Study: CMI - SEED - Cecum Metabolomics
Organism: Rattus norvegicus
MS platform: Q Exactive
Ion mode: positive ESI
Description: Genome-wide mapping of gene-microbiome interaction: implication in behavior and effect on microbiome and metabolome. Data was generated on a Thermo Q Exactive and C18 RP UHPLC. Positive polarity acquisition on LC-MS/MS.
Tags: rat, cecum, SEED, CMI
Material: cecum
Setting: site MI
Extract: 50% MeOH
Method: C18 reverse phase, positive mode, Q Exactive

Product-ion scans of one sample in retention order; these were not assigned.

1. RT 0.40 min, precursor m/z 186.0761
138.0549 999
144.0654 736
126.0549 653
186.0738 514
140.0705 477
98.0599 425
96.0444 342
168.0652 297
114.0662 263
140.1068 229
122.0603 191
84.0445 186
167.0534 184
60.0448 182

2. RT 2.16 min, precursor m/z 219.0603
219.0605 999
160.0759 304
133.0238 137
149.0186 94
183.0721 68

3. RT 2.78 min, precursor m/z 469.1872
371.2206 999
353.2092 213
469.1887 202
86.0965 57
168.9274 56

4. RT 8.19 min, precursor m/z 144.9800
121.9660 999
62.9294 205
103.9555 118
144.9820 32

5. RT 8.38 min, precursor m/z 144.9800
121.9660 999
62.9294 195
103.9554 128
144.9820 32

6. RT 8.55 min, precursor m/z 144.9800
121.9661 999
62.9294 196
103.9555 128
144.9820 30

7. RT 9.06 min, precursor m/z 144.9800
121.9660 999
62.9294 204
103.9555 119
144.9820 36

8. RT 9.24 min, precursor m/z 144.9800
121.9661 999
62.9294 202
103.9555 127
144.9821 36

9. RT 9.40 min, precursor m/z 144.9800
121.9661 999
62.9294 194
103.9556 111
144.9821 30

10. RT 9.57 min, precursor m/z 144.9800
121.9661 999
62.9294 189
103.9555 107
144.9822 34
120.9649 25

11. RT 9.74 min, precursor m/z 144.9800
121.9661 999
62.9294 208
103.9555 111
144.9824 32
120.9649 29

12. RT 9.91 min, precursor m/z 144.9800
121.9661 999
62.9295 205
103.9556 135
144.9824 36
120.9654 35

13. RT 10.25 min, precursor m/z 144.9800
121.9662 999
62.9295 192
103.9556 132
144.9821 29

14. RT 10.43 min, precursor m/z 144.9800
121.9661 999
62.9295 194
103.9555 118
144.9822 31

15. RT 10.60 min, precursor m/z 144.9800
121.9661 999
62.9294 196
103.9555 130
144.9823 29

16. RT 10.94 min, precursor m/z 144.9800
121.9661 999
62.9294 200
103.9555 127
144.9820 34

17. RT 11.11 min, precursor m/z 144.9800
121.9662 999
62.9295 211
103.9556 118
144.9821 31
